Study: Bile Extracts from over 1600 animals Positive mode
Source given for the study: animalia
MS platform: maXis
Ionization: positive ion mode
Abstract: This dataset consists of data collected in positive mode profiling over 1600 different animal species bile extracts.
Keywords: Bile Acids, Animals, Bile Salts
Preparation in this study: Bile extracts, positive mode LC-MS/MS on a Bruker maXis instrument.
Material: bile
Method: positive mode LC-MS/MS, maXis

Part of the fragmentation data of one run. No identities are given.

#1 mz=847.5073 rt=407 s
780.5426/0.015; 597.4875/0.016; 451.2641/0.021; 450.2649/0.187; 449.2624/0.810; 423.2386/0.039; 422.2336/0.236; 421.2310/1.000; 421.1061/0.018; 399.2476/0.024; 394.1538/0.027; 349.1703/0.031; 323.1461/0.010; 322.1444/0.045; 321.1425/0.472; 299.1612/0.034; 221.0556/0.070; 203.0445/0.038; 199.0726/0.027; 184.0718/0.026; 146.9806/0.078

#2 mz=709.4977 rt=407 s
707.4894/0.048; 423.2389/0.034; 422.2335/0.199; 421.2311/1.000; 377.2035/0.010; 357.2568/0.011; 355.2792/0.047; 322.1460/0.019; 321.1425/0.177; 311.2527/0.012; 221.0537/0.025; 203.0436/0.021; 184.0721/0.066; 146.9796/0.041

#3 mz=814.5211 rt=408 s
479.2712/0.014; 422.2343/0.020; 421.2308/1.000; 414.3292/0.018; 413.3237/0.057; 400.2516/0.043; 399.2481/0.246; 356.2845/0.011; 355.2798/0.037; 321.1423/0.135; 300.1638/0.021; 299.1599/0.176; 221.0538/0.020; 203.0434/0.015; 200.0755/0.011; 199.0717/0.163; 184.0723/0.132; 146.9797/0.029; 143.0098/0.011

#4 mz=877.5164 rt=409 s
481.2783/0.038; 480.2754/0.230; 479.2721/1.000; 423.2357/0.018; 422.2339/0.096; 421.2302/0.488; 322.1442/0.048; 321.1419/0.323; 319.1270/0.026; 305.1124/0.033; 263.0669/0.013; 221.0526/0.022; 203.0436/0.024; 146.9800/0.044

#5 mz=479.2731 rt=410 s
479.2725/0.378; 477.3186/0.058; 450.3423/0.027; 449.3383/0.054; 421.2336/0.019; 355.1157/0.021; 322.1444/0.126; 321.1407/1.000; 319.1281/0.168; 305.1058/0.100; 299.0579/0.021; 263.0657/0.167; 231.1639/0.020; 222.0545/0.036; 221.0547/0.447; 219.0383/0.027; 204.0467/0.020; 203.0441/0.237; 164.9866/0.025; 162.9730/0.088; 146.9803/0.598; 141.0880/0.036

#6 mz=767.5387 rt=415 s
765.5288/0.023; 422.2336/0.024; 421.2308/0.128; 413.3192/0.011; 384.2590/0.014; 383.2552/0.045; 371.3014/0.030; 370.2986/0.215; 369.2946/1.000; 327.1977/0.014; 321.1440/0.019; 205.1203/0.057; 191.1412/0.063; 184.0720/0.109; 146.9798/0.013

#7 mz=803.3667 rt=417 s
423.2353/0.032; 422.2344/0.202; 421.2305/1.000; 322.1472/0.017; 321.1420/0.139; 221.0537/0.020; 203.0428/0.015; 184.0717/0.047; 146.9803/0.034

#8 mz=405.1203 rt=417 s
405.1208/1.000; 403.2533/0.087; 403.2147/0.083; 388.2170/0.086; 386.2356/0.092; 385.2395/0.095; 385.1449/0.095; 352.1626/0.077; 347.2195/0.094; 335.1635/0.127; 333.1407/0.095; 326.1574/0.067; 285.1417/0.353; 285.1039/0.069; 263.1674/0.097; 188.0996/0.141; 185.0802/0.070; 184.0733/0.128; 181.0858/0.070; 174.0947/0.161; 163.0151/0.114; 124.9955/0.071

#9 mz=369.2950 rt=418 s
369.2954/1.000; 313.1776/0.017; 312.2043/0.014; 311.1983/0.080; 233.1955/0.010; 192.1442/0.021; 192.1090/0.039; 191.1390/0.163; 191.1043/0.327; 190.1313/0.011; 189.1257/0.045; 175.1122/0.011; 175.0750/0.040; 163.1093/0.015; 161.1323/0.021; 161.1033/0.009; 149.0921/0.016; 147.0735/0.012; 135.1124/0.032; 135.0793/0.068; 133.1014/0.024; 119.0830/0.013

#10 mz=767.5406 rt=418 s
765.5342/0.013; 721.4783/0.012; 597.4823/0.012; 422.2348/0.023; 421.2308/0.149; 384.1410/0.055; 383.1400/0.189; 371.3020/0.023; 370.2978/0.212; 369.2953/1.000; 321.1422/0.021; 184.0721/0.187; 146.9798/0.018

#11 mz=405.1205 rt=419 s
405.1233/1.000; 402.3889/0.058; 386.2280/0.172; 386.1584/0.045; 385.2305/0.119; 373.1879/0.052; 353.1763/0.070; 346.2370/0.129; 335.1665/0.112; 335.1347/0.054; 333.1545/0.140; 304.1840/0.087; 287.1656/0.047; 285.1383/0.124; 263.1606/0.196; 195.1203/0.084; 193.0699/0.053; 184.0716/0.153; 184.0377/0.072; 163.0153/0.127; 159.1144/0.051; 124.9966/0.052

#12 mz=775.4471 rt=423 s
721.4653/0.012; 597.4844/0.016; 423.2402/0.017; 422.2338/0.136; 421.2305/0.735; 378.2089/0.043; 377.2041/0.253; 322.1465/0.014; 321.1398/0.123; 277.1164/0.019; 221.0545/0.023; 203.0462/0.015; 185.0753/0.066; 184.0713/1.000; 146.9812/0.055; 124.9981/0.014

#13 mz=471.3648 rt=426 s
471.3627/1.000; 469.3442/0.015; 453.2270/0.023; 452.2149/0.103; 451.2174/0.083; 450.2215/0.046; 435.2840/0.017; 248.1963/0.053; 248.1615/0.031; 247.1685/0.088; 246.1828/0.099; 224.0677/0.014; 219.1771/0.012; 207.0392/0.016; 205.0419/0.013; 199.0692/0.012; 179.0434/0.027; 178.0467/0.021; 177.0405/0.039; 176.1037/0.025; 175.0969/0.028; 142.0731/0.012

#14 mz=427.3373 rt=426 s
427.3366/1.000; 425.2045/0.103; 424.1938/0.033; 409.1791/0.021; 408.1839/0.033; 407.1958/0.028; 381.1706/0.029; 380.1860/0.026; 380.1523/0.020; 367.1665/0.015; 366.1678/0.016; 328.0907/0.020; 270.1977/0.015; 269.1671/0.014; 244.1758/0.023; 243.1705/0.021; 206.1513/0.015; 205.1557/0.017; 205.0412/0.018; 191.1416/0.027; 186.1032/0.014; 177.0531/0.015

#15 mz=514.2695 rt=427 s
514.2694/0.459; 454.2147/0.040; 396.1561/0.034; 394.1545/0.080; 239.0451/0.082; 235.1866/0.165; 234.1833/1.000; 223.0380/0.078; 222.0389/0.051; 221.0350/0.260; 220.0497/0.076; 197.0350/0.061; 195.0371/0.061; 194.0435/0.033; 193.0401/0.239; 190.1216/0.076; 179.0255/0.114; 165.0110/0.035; 163.0969/0.037; 158.0706/0.059; 154.9887/0.053; 137.0122/0.036

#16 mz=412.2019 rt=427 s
357.1588/0.066; 355.1068/0.040; 337.1941/0.049; 224.0627/0.061; 222.0680/0.226; 207.0370/0.164; 206.0438/0.154; 205.0396/0.951; 204.0526/0.107; 199.0764/0.049; 192.1452/0.186; 191.1425/1.000; 189.1255/0.055; 179.0417/0.116; 177.0442/0.410; 176.9925/0.040; 170.0744/0.086; 163.1118/0.079; 151.1104/0.038; 142.0727/0.062; 135.1175/0.045; 133.1003/0.057

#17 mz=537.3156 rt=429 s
537.3157/1.000; 534.1194/0.033; 437.2284/0.038; 364.1572/0.040; 363.1512/0.186; 322.1438/0.055; 321.1412/0.474; 320.1308/0.099; 319.1264/0.718; 314.0933/0.044; 263.0655/0.175; 257.1710/0.026; 239.1589/0.076; 221.0539/0.163; 219.0392/0.061; 203.0422/0.072; 183.0974/0.071; 164.9886/0.025; 162.9766/0.066; 158.0728/0.021; 146.9802/0.335; 144.9630/0.031

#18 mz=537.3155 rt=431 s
537.3167/0.318; 535.1237/0.185; 534.1222/0.428; 363.1507/0.086; 321.1371/0.107; 319.1236/0.223; 315.0944/0.320; 314.0931/1.000; 313.1022/0.063; 312.0926/0.240; 263.0629/0.084; 243.0076/0.078; 223.0323/0.116; 222.0457/0.075; 221.0474/0.113; 221.0351/0.116; 195.0375/0.268; 193.0400/0.265; 186.0685/0.081; 158.0695/0.172; 157.0641/0.090; 146.9799/0.121

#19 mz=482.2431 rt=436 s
479.3138/0.074; 452.2111/0.151; 451.3474/0.143; 451.2171/0.201; 450.3427/0.698; 450.2185/0.575; 449.3385/1.000; 449.2615/0.074; 432.2066/0.149; 424.2177/0.064; 423.2226/0.078; 422.2222/0.196; 379.2568/0.133; 378.2546/0.082; 338.2149/0.077; 337.2118/0.097; 247.1870/0.062; 246.1829/0.365; 231.1719/0.086; 177.0456/0.080; 175.1052/0.100; 161.0940/0.192

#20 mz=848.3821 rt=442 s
780.5281/0.016; 721.4747/0.012; 441.2168/0.061; 440.2144/0.342; 439.2204/0.300; 438.2169/1.000; 437.2048/0.017; 437.1798/0.010; 434.1556/0.025; 433.1517/0.023; 422.2359/0.013; 421.2263/0.073; 420.2001/0.011; 321.1403/0.022; 234.1862/0.019; 184.0725/0.053; 146.9782/0.011

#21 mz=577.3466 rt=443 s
577.3466/0.812; 575.4119/0.175; 575.3519/0.070; 560.2938/0.041; 477.2563/0.185; 322.1445/0.187; 321.1425/1.000; 299.0718/0.043; 297.0803/0.074; 282.1167/0.051; 246.1764/0.037; 222.0508/0.041; 221.0535/0.319; 205.0416/0.070; 204.0623/0.057; 203.0425/0.153; 164.9902/0.062; 157.1171/0.054; 146.9799/0.417; 146.9511/0.045; 139.1092/0.041; 111.1149/0.052

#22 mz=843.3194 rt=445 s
451.1696/0.016; 447.2856/0.023; 445.2879/0.050; 442.2144/0.027; 441.2190/0.067; 440.2166/0.054; 438.2153/0.093; 435.1639/0.033; 434.1550/0.250; 433.2773/0.014; 433.1516/1.000; 432.2751/0.048; 431.2736/0.171; 422.2321/0.030; 421.2325/0.137; 411.1758/0.016; 399.2386/0.018; 321.1403/0.034; 270.1515/0.019; 269.1476/0.102; 185.1154/0.043; 184.0710/0.061

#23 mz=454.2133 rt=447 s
454.2119/0.950; 396.1496/0.109; 395.1583/0.083; 394.1559/0.395; 248.1985/0.058; 235.1886/0.161; 234.1835/1.000; 233.1524/0.044; 220.0502/0.068; 219.1710/0.049; 195.0374/0.071; 193.0404/0.216; 192.1393/0.048; 191.1300/0.060; 190.1213/0.350; 177.0435/0.123; 165.0440/0.051; 163.0971/0.088; 162.0887/0.112; 158.0683/0.071; 157.0663/0.051; 151.0256/0.066

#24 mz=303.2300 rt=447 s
249.1665/0.020; 248.1717/0.165; 247.1689/1.000; 205.0739/0.016; 204.1680/0.016; 201.1636/0.018; 191.1024/0.041; 178.0981/0.048; 177.0887/0.361; 177.0477/0.039; 176.0837/0.079; 159.1243/0.018; 154.0955/0.017; 153.0884/0.019; 150.0741/0.016; 149.0978/0.017; 131.0863/0.028; 121.0620/0.021; 119.0478/0.023; 107.0867/0.019; 106.0738/0.016; 95.0828/0.021

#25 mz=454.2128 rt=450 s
454.2165/0.269; 452.2298/0.195; 452.1891/0.062; 407.2159/0.035; 396.1416/0.059; 394.1601/0.114; 248.1989/0.043; 247.1617/0.057; 235.1858/0.127; 234.1853/0.736; 234.1226/0.037; 233.1886/0.045; 220.1763/0.144; 219.1731/1.000; 207.0444/0.041; 203.1446/0.073; 193.0400/0.119; 190.1216/0.209; 177.0420/0.044; 163.0974/0.073; 142.0789/0.035; 125.0141/0.045

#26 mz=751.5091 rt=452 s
389.2518/0.029; 388.2513/0.206; 387.2475/0.873; 287.1588/0.013; 271.1555/0.016; 270.1525/0.170; 269.1488/1.000; 184.0723/0.060

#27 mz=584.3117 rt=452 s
528.2689/0.026; 527.2736/0.061; 526.2696/0.266; 469.2132/0.062; 468.2106/0.316; 467.2155/0.294; 466.2122/1.000; 450.1985/0.012; 449.1956/0.016; 448.2020/0.033; 395.1283/0.018; 247.1877/0.051; 246.1838/0.349; 221.0354/0.034; 220.0502/0.026; 193.0400/0.035; 179.0245/0.013; 176.1050/0.013; 175.0983/0.033

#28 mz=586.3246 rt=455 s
529.2716/0.065; 528.2678/0.340; 527.2725/0.332; 526.2694/1.000; 508.2572/0.015; 469.2124/0.021; 468.2091/0.070; 467.2171/0.068; 466.2115/0.195; 247.1857/0.068; 246.1831/0.411; 239.0462/0.032; 231.1722/0.017; 223.0389/0.024; 222.0409/0.018; 221.0345/0.077; 220.0501/0.030; 193.0398/0.051; 179.0232/0.025; 176.1057/0.032; 175.0989/0.031; 161.0939/0.035

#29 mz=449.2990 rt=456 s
449.3003/1.000; 447.2843/0.357; 447.1702/0.023; 447.1438/0.019; 434.2296/0.034; 434.1607/0.016; 407.1967/0.037; 340.0950/0.025; 271.1992/0.014; 247.1848/0.024; 246.1841/0.125; 233.1866/0.023; 219.1730/0.017; 205.0356/0.019; 191.1434/0.018; 177.0462/0.055; 176.1036/0.016; 175.0951/0.038; 174.0939/0.018; 160.0804/0.016; 142.0725/0.021; 135.1225/0.015

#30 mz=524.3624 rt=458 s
524.3631/1.000; 494.3321/0.022; 493.3262/0.057; 466.2146/0.016; 412.2409/0.017; 320.3282/0.058; 288.1132/0.036; 276.0941/0.019; 274.0968/0.091; 208.2050/0.055; 207.0366/0.031; 206.1848/0.016; 206.0478/0.017; 205.0406/0.105; 204.0554/0.024; 184.0708/0.015; 179.0415/0.043; 178.0483/0.022; 177.1603/0.016; 177.0454/0.173; 170.0713/0.020; 142.0744/0.037

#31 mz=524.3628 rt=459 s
524.3636/1.000; 508.2832/0.034; 507.2892/0.027; 506.2787/0.076; 493.3247/0.046; 466.2141/0.065; 320.3329/0.041; 288.1148/0.056; 276.0923/0.038; 274.0935/0.063; 246.1818/0.044; 208.2039/0.079; 207.0340/0.034; 206.0488/0.043; 205.0402/0.124; 204.0559/0.051; 184.0715/0.081; 179.0432/0.064; 177.1609/0.023; 177.0457/0.233; 170.0744/0.023; 142.0762/0.041

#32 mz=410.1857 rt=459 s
410.1844/0.389; 339.1891/0.028; 338.1845/0.065; 337.1730/0.036; 207.1585/0.152; 207.0377/0.034; 206.1523/1.000; 205.1459/0.047; 205.0392/0.112; 204.0536/0.037; 191.1298/0.040; 190.1217/0.170; 179.0421/0.088; 178.0472/0.035; 177.0450/0.405; 176.1042/0.044; 170.0696/0.059; 169.0627/0.035; 162.0919/0.028; 150.0892/0.049; 142.0748/0.179; 141.0653/0.067

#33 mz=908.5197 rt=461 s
513.2782/0.012; 512.2728/0.054; 511.2786/0.050; 510.2738/0.156; 453.2183/0.077; 452.2148/0.323; 451.2201/0.302; 450.2164/1.000; 434.2043/0.014; 433.2093/0.013; 432.2081/0.050; 424.2201/0.023; 423.2251/0.019; 422.2216/0.065; 400.2526/0.019; 399.2482/0.110; 380.1393/0.017; 300.1636/0.012; 299.1590/0.086; 246.1825/0.055; 199.0712/0.068

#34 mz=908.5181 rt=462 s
512.2762/0.043; 511.2785/0.042; 510.2764/0.121; 453.2201/0.073; 452.2147/0.329; 451.2205/0.307; 450.2172/1.000; 434.2032/0.012; 433.2102/0.020; 432.2061/0.055; 424.2172/0.019; 423.2268/0.017; 422.2238/0.081; 421.2313/0.013; 400.2497/0.015; 399.2465/0.098; 380.1404/0.017; 299.1606/0.100; 247.1846/0.010; 246.1825/0.068; 199.0712/0.082

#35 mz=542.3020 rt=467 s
513.2764/0.071; 512.2725/0.381; 511.2789/0.377; 510.2747/1.000; 484.2440/0.038; 483.2491/0.043; 482.2436/0.111; 450.2181/0.032; 264.1143/0.019; 247.1880/0.090; 246.1842/0.503; 223.0528/0.033; 207.0406/0.033; 206.0509/0.022; 205.0413/0.124; 204.0568/0.061; 181.0419/0.035; 179.0430/0.031; 178.0474/0.019; 177.0450/0.096; 175.0985/0.046; 163.0304/0.046

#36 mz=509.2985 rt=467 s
509.3001/0.386; 507.3406/0.056; 452.2188/0.187; 451.2224/0.308; 450.2177/1.000; 434.2013/0.059; 433.2071/0.060; 432.2094/0.245; 424.2151/0.056; 423.2236/0.079; 422.2250/0.360; 410.2114/0.055; 409.2098/0.213; 294.1219/0.115; 290.2465/0.110; 290.2113/0.061; 247.1881/0.073; 246.1833/0.581; 219.1725/0.248; 206.0706/0.063; 177.0472/0.083; 175.1006/0.065

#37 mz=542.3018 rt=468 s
513.2761/0.075; 512.2739/0.338; 511.2785/0.345; 510.2755/1.000; 484.2440/0.051; 483.2415/0.049; 482.2450/0.128; 450.2180/0.026; 247.1855/0.107; 246.1836/0.627; 223.0494/0.043; 207.0403/0.052; 206.0439/0.032; 205.0400/0.172; 204.0564/0.045; 181.0411/0.032; 179.0419/0.031; 177.0454/0.137; 176.1050/0.043; 175.0967/0.053; 163.0313/0.069; 138.9941/0.029

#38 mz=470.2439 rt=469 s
470.2439/0.490; 366.2353/0.059; 264.1154/0.039; 263.1630/0.093; 246.1856/0.059; 223.0510/0.103; 207.1557/0.118; 207.0397/0.102; 206.1526/1.000; 206.0477/0.078; 205.0406/0.332; 204.0571/0.104; 190.1217/0.090; 181.0389/0.109; 179.0407/0.067; 178.0483/0.050; 177.0454/0.452; 170.0712/0.055; 163.0303/0.111; 150.0904/0.035; 142.0764/0.076; 138.9925/0.045

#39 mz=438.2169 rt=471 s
438.2165/0.556; 420.2036/0.021; 368.2639/0.017; 367.2587/0.074; 235.1871/0.141; 234.1836/1.000; 219.1736/0.024; 218.1540/0.016; 207.0396/0.033; 206.0492/0.024; 205.0403/0.119; 204.0564/0.036; 179.0416/0.086; 178.0489/0.045; 177.0447/0.346; 170.0713/0.043; 169.0639/0.028; 163.0967/0.081; 162.0898/0.047; 142.0766/0.148; 141.0677/0.034; 125.0120/0.016

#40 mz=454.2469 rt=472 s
454.2407/0.477; 452.2322/0.426; 369.1222/0.052; 327.0790/0.080; 249.2019/0.186; 248.1990/1.000; 207.0408/0.037; 206.0712/0.082; 205.0405/0.066; 204.0559/0.026; 179.0571/0.081; 179.0428/0.088; 178.0475/0.035; 177.1116/0.059; 177.0453/0.215; 176.1051/0.170; 170.0732/0.028; 142.0761/0.086; 141.0685/0.024; 136.0731/0.024; 127.0097/0.022; 125.0134/0.101

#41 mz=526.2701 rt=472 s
524.3527/0.145; 507.3686/0.066; 506.3610/0.167; 476.3545/0.090; 469.2078/0.078; 468.2120/0.330; 467.2221/0.318; 466.2127/1.000; 464.2329/0.064; 397.1346/0.068; 396.1332/0.156; 395.1217/0.069; 274.0976/0.070; 246.1843/0.417; 232.1734/0.074; 231.1748/0.182; 205.0379/0.061; 184.0717/0.188; 177.0454/0.072; 176.1054/0.125; 175.0988/0.085; 161.0916/0.074

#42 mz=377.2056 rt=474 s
342.2977/0.017; 341.2831/0.022; 321.1446/0.061; 318.2681/0.042; 317.2651/0.208; 317.2001/0.024; 316.2606/1.000; 285.2261/0.064; 285.1992/0.037; 278.1169/0.017; 277.1155/0.068; 273.2211/0.036; 271.1995/0.056; 246.1812/0.051; 245.1784/0.184; 233.1857/0.020; 231.1714/0.029; 221.0553/0.065; 200.1160/0.020; 173.0974/0.018; 161.0961/0.035; 146.9826/0.040

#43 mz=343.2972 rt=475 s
343.2990/0.299; 288.2411/0.106; 287.2358/0.470; 274.2191/0.041; 273.2240/0.189; 259.2058/0.062; 245.1894/0.053; 234.1923/0.063; 233.1879/0.312; 232.1766/0.062; 231.1740/0.596; 189.1237/0.045; 176.1139/0.055; 175.1101/0.338; 162.0992/0.119; 161.0948/1.000; 160.0878/0.033; 147.1156/0.045; 147.0762/0.051; 133.1024/0.052; 133.0632/0.040; 105.0674/0.042

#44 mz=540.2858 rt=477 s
538.2941/0.066; 537.2970/0.040; 510.2741/0.064; 453.2142/0.083; 452.2164/0.354; 451.2195/0.333; 450.2176/1.000; 380.1404/0.076; 379.1315/0.045; 359.2170/0.201; 358.2153/0.076; 247.1877/0.083; 246.1836/0.366; 231.1699/0.042; 205.0424/0.059; 197.1144/0.149; 196.1118/0.225; 179.0409/0.055; 177.0467/0.081; 176.1058/0.070; 175.0982/0.051; 142.0770/0.044

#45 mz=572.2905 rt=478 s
572.2916/1.000; 468.2092/0.058; 467.2209/0.060; 466.2131/0.172; 452.2155/0.119; 451.2166/0.044; 424.2197/0.041; 353.2662/0.060; 352.2624/0.284; 280.1683/0.211; 248.0464/0.046; 247.1868/0.144; 246.1834/0.819; 221.0360/0.075; 220.0526/0.044; 193.0400/0.140; 186.0674/0.035; 180.0198/0.042; 179.0259/0.046; 176.1072/0.099; 175.0965/0.042; 158.0709/0.063

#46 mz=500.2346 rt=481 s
500.2348/0.429; 498.2755/0.169; 396.1514/0.052; 395.1542/0.028; 394.1526/0.125; 296.1998/0.106; 277.1814/0.057; 235.1905/0.040; 234.1837/0.243; 207.0389/0.052; 206.0484/0.035; 205.0405/0.160; 204.0575/0.082; 191.1268/0.115; 190.1210/1.000; 181.0396/0.036; 179.0419/0.102; 178.0446/0.034; 177.0452/0.351; 170.0710/0.035; 142.0756/0.116; 141.0688/0.037

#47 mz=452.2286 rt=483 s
452.2311/0.675; 450.2173/0.122; 380.1400/0.042; 379.1306/0.044; 249.2010/0.196; 248.1990/1.000; 247.1871/0.045; 246.1830/0.136; 218.1538/0.070; 207.0376/0.039; 205.0387/0.144; 204.0532/0.044; 179.0424/0.130; 178.0482/0.054; 177.1105/0.060; 177.0448/0.479; 176.1040/0.215; 175.0968/0.068; 170.0733/0.039; 169.0697/0.034; 142.0753/0.150; 141.0691/0.072

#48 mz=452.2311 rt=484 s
452.2333/0.591; 450.2202/0.088; 249.2027/0.165; 248.1987/1.000; 247.1877/0.041; 246.1820/0.128; 207.0347/0.037; 206.0545/0.033; 205.0389/0.151; 204.0572/0.075; 179.0427/0.130; 178.0479/0.063; 177.1131/0.037; 177.0450/0.465; 176.1056/0.094; 175.0984/0.039; 170.0724/0.065; 169.0698/0.037; 162.0878/0.032; 143.0790/0.029; 142.0764/0.181; 141.0675/0.054

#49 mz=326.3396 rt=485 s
326.3372/1.000; 324.3264/0.281; 324.2961/0.097; 324.2305/0.060; 270.2752/0.048; 269.1369/0.090; 257.2581/0.137; 256.2590/0.667; 251.0458/0.072; 233.0350/0.143; 215.0248/0.075; 198.0638/0.050; 187.1448/0.050; 171.1136/0.048; 166.1554/0.046; 153.0806/0.052; 152.0592/0.136; 147.0799/0.295; 121.0981/0.122; 120.0891/0.066; 102.0915/0.045; 95.0756/0.047

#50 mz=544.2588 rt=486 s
544.2583/0.353; 541.4011/0.094; 486.1794/0.273; 485.1797/0.167; 484.1811/0.549; 452.2173/0.141; 451.2161/0.126; 450.2222/0.323; 368.1175/0.242; 367.1297/0.255; 366.1204/0.788; 354.1170/0.106; 291.2210/0.089; 246.1842/0.519; 205.0404/0.164; 204.0551/0.112; 179.0441/0.099; 177.0456/0.203; 175.1022/0.129; 163.0927/0.093; 162.0907/1.000; 142.0771/0.086

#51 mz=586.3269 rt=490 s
530.1295/0.086; 529.2785/0.085; 529.1279/0.088; 528.2663/0.321; 528.1280/0.269; 527.2758/0.348; 526.2701/1.000; 472.2003/0.888; 468.2174/0.037; 466.2089/0.043; 458.1933/0.040; 456.1943/0.081; 455.1864/0.077; 450.2165/0.047; 294.1468/0.046; 247.1862/0.073; 246.1837/0.598; 239.0456/0.048; 190.1250/0.052; 179.0253/0.091; 176.1041/0.111; 175.0966/0.058

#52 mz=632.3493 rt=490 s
632.3493/1.000; 630.3381/0.228; 629.4550/0.066; 528.2712/0.079; 366.2461/0.124; 365.2428/0.154; 353.2635/0.150; 352.2621/0.396; 321.1320/0.083; 280.1684/0.143; 247.1866/0.106; 246.1830/0.733; 223.0368/0.100; 222.0535/0.076; 221.0339/0.265; 220.0548/0.097; 205.0417/0.079; 195.0389/0.089; 193.0388/0.181; 179.0266/0.141; 176.1052/0.180; 175.0988/0.071

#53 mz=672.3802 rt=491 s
672.3801/1.000; 562.2516/0.007; 561.2598/0.009; 560.2578/0.026; 469.2133/0.011; 468.2118/0.051; 467.2173/0.047; 466.2130/0.153; 454.2155/0.019; 453.3564/0.011; 452.3507/0.039; 381.2587/0.008; 380.2557/0.035; 340.2247/0.016; 248.0483/0.014; 247.1882/0.015; 246.1830/0.098; 234.1852/0.008; 221.0350/0.009; 220.0499/0.008; 193.0414/0.014; 180.0196/0.008

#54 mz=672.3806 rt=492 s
672.3803/1.000; 562.2659/0.013; 561.2644/0.014; 560.2550/0.027; 469.2158/0.018; 468.2168/0.079; 467.2174/0.060; 466.2132/0.223; 454.2096/0.023; 453.3557/0.015; 452.3501/0.070; 380.2572/0.047; 340.2232/0.023; 248.0495/0.019; 247.1860/0.023; 246.1840/0.164; 234.1857/0.017; 221.0349/0.017; 220.0541/0.016; 193.0419/0.013; 180.0203/0.015; 176.1059/0.017

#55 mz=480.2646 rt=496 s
480.2656/0.939; 478.3688/0.057; 449.3374/0.015; 277.2339/0.178; 276.2305/1.000; 237.1331/0.026; 231.1774/0.029; 207.0371/0.034; 206.1458/0.015; 206.0494/0.021; 205.1435/0.092; 205.0404/0.119; 204.1371/0.319; 204.0556/0.040; 179.0435/0.110; 178.0510/0.038; 177.0456/0.389; 170.0704/0.046; 169.0696/0.026; 164.1053/0.031; 142.0753/0.117; 141.0682/0.033

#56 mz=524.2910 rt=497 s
464.2354/0.034; 453.2201/0.078; 452.2146/0.343; 451.2214/0.331; 450.2174/1.000; 382.1379/0.040; 381.1379/0.054; 380.1394/0.156; 379.1324/0.089; 290.2096/0.021; 269.1493/0.016; 247.1871/0.050; 246.1838/0.322; 225.0433/0.018; 207.0370/0.017; 205.0408/0.048; 204.0582/0.028; 179.0402/0.020; 177.0451/0.111; 176.1055/0.180; 175.0980/0.060; 142.0759/0.030

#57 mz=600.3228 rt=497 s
600.3229/1.000; 488.1875/0.053; 450.2232/0.030; 397.1575/0.035; 396.2857/0.063; 396.1564/0.115; 395.1558/0.117; 394.1554/0.348; 382.1542/0.045; 324.1939/0.112; 290.2108/0.112; 284.1616/0.061; 246.1830/0.039; 219.1736/0.035; 205.0403/0.048; 204.0546/0.039; 191.1238/0.069; 190.1216/0.445; 179.0432/0.049; 178.1224/0.050; 177.0464/0.109; 142.0755/0.031

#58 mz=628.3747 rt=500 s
513.2780/0.079; 512.2737/0.328; 511.2782/0.349; 510.2751/1.000; 450.2152/0.012; 440.1962/0.018; 347.2398/0.040; 346.2364/0.051; 264.1137/0.012; 247.1862/0.050; 246.1840/0.284; 223.0509/0.022; 207.0386/0.019; 206.0506/0.011; 205.0408/0.062; 204.0561/0.022; 181.0408/0.012; 179.0408/0.015; 177.0445/0.037; 176.1047/0.023; 175.1001/0.013; 163.0306/0.019

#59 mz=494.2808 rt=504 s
494.2798/0.919; 371.2562/0.020; 292.2492/0.018; 291.2486/0.193; 290.2461/1.000; 251.1521/0.018; 219.1565/0.044; 218.1525/0.240; 207.0413/0.029; 206.0698/0.015; 206.0485/0.018; 205.0414/0.097; 204.0562/0.043; 184.0736/0.015; 179.0431/0.091; 178.1203/0.044; 178.0477/0.031; 177.0448/0.312; 170.0713/0.052; 169.0714/0.023; 142.0755/0.121; 141.0684/0.037

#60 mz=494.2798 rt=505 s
494.2798/0.877; 371.2547/0.018; 291.2494/0.193; 290.2460/1.000; 234.1827/0.032; 232.1692/0.038; 219.1576/0.039; 218.1519/0.183; 207.0385/0.029; 206.0721/0.038; 206.0475/0.025; 205.0405/0.104; 204.0529/0.026; 179.0426/0.093; 178.1210/0.026; 178.0483/0.033; 177.0456/0.299; 170.0724/0.034; 169.0705/0.021; 142.0756/0.110; 141.0681/0.042; 125.0139/0.027
